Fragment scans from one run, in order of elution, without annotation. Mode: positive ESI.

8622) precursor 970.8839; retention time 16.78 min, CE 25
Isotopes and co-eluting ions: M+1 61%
88.1129,100%

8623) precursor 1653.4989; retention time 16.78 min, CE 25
95.0865,7%
239.2375,7%
301.5329,8%
523.4744,25%
549.4896,100%
551.5049,36%
575.5055,90%
577.5212,69%
601.5215,12%
603.5387,8%

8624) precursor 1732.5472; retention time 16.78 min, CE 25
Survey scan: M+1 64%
81.0708,8%
95.0864,9%
265.2534,7%
575.5049,100%
576.5087,12%
577.5206,60%
578.5246,8%
601.5207,80%
602.5245,11%
603.5364,23%

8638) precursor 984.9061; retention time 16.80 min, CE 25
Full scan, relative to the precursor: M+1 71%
102.1286,100%

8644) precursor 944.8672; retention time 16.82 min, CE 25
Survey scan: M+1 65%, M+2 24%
88.1130,100%

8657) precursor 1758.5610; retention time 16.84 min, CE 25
81.0708,10%
95.0864,12%
109.1020,7%
265.2535,8%
575.5054,44%
577.5210,47%
601.5211,100%
602.5249,9%
603.5366,39%
627.5372,17%

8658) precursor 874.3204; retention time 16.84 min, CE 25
204.8725,45%
328.9767,44%
408.4913,48%
461.6964,46%
574.4924,47%
575.5134,94%
577.5172,100%

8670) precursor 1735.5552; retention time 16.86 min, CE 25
95.0864,17%
575.5050,64%
576.5088,91%
577.5170,100%
578.5236,90%
579.5277,44%
601.5211,57%
602.5246,86%
603.5295,60%
604.5363,27%

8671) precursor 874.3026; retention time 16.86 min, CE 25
77.9878,48%
310.2628,55%
331.0359,52%
344.7531,52%
370.3587,59%
575.5011,77%
601.5245,100%
788.8444,63%

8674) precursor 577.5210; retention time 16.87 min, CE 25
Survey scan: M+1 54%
81.0708,12%
83.0864,12%
85.1020,7%
95.0864,18%
97.1020,8%
109.1019,10%
121.1019,6%
239.2377,6%
265.2532,7%
577.5202,100%

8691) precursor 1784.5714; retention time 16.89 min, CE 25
81.0707,13%
95.0863,16%
289.2534,15%
339.2906,12%
575.5051,36%
577.5209,100%
601.5210,88%
603.5366,48%
627.5369,90%
653.5540,13%

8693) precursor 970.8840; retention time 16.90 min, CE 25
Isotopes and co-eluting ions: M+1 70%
88.1130,100%

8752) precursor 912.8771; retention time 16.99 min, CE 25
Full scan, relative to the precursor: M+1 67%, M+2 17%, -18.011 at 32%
262.2539,8%
264.2694,100%
390.3749,3%
565.5223,2%
610.5955,3%
612.6104,31%
894.8665,9%

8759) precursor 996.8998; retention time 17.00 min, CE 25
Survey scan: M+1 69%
88.1129,100%

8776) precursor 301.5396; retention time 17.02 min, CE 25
177.4952,87%
184.0858,96%
270.4238,100%
273.6251,82%
280.3836,87%

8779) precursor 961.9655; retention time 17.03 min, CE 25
102.1285,100%
103.1319,10%

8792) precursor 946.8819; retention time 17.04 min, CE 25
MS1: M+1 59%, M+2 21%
88.1129,100%

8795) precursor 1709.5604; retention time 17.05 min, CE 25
95.0864,4%
109.1019,3%
239.2377,3%
265.2533,5%
551.5051,18%
552.5077,3%
577.5206,100%
578.5240,16%
603.5364,33%
604.5402,6%

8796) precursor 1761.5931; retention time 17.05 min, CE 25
81.0708,3%
83.0864,3%
95.0864,4%
109.1020,3%
135.1174,3%
265.2534,8%
577.5208,40%
578.5245,5%
603.5364,100%
604.5400,14%

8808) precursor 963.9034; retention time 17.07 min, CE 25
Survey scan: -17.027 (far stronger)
102.1286,100%
103.1319,27%
104.1351,2%
264.2688,4%

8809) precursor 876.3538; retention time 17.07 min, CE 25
111.9896,18%
123.1173,20%
371.8463,20%
429.2194,17%
445.3894,22%
467.2209,18%
577.5188,100%
603.5355,72%

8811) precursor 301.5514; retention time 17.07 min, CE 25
75.5257,97%
84.7495,86%
87.6434,98%
97.0487,87%
110.9231,100%
120.7008,80%
157.2181,78%

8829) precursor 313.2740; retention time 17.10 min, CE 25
81.0707,6%
83.0864,6%
85.1020,8%
95.0863,10%
97.1019,5%
109.1019,6%
123.1174,4%
257.2484,4%
271.2270,5%
313.2743,100%

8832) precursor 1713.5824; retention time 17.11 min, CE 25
551.5044,17%
552.5079,23%
553.5115,12%
577.5202,69%
578.5236,100%
579.5273,58%
580.5321,17%
603.5361,24%
604.5396,38%
605.5436,23%

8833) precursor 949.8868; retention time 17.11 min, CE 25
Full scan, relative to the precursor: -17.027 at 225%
88.1129,100%
89.1161,21%

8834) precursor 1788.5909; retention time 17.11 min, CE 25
95.0863,11%
265.2532,10%
575.5049,11%
577.5206,32%
601.5208,35%
603.5360,100%
604.5398,9%
605.5521,28%
629.5519,41%
631.5679,12%

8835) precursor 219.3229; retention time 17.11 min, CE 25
78.4265,84%
82.9953,100%
133.0930,98%

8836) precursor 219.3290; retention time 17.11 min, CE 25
110.9260,100%
113.9470,76%
165.0164,75%
197.2043,74%

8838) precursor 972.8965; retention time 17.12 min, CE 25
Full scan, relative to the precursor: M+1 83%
88.1129,100%

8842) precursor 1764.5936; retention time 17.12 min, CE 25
577.5200,74%
578.5237,67%
579.5294,27%
601.5212,23%
602.5248,24%
603.5354,100%
604.5394,99%
605.5466,54%
606.5545,27%
630.5555,19%

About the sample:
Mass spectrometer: Thermo Q Exactive Plus Orbitrap
Sample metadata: run type: pooled QC; method: positive mode, reversed phase C18; material: Liver; chromatography: Reversed phase; ACQUITY UPLC CSH C18 (100 x 2.1mm,1.7um)
Dataset: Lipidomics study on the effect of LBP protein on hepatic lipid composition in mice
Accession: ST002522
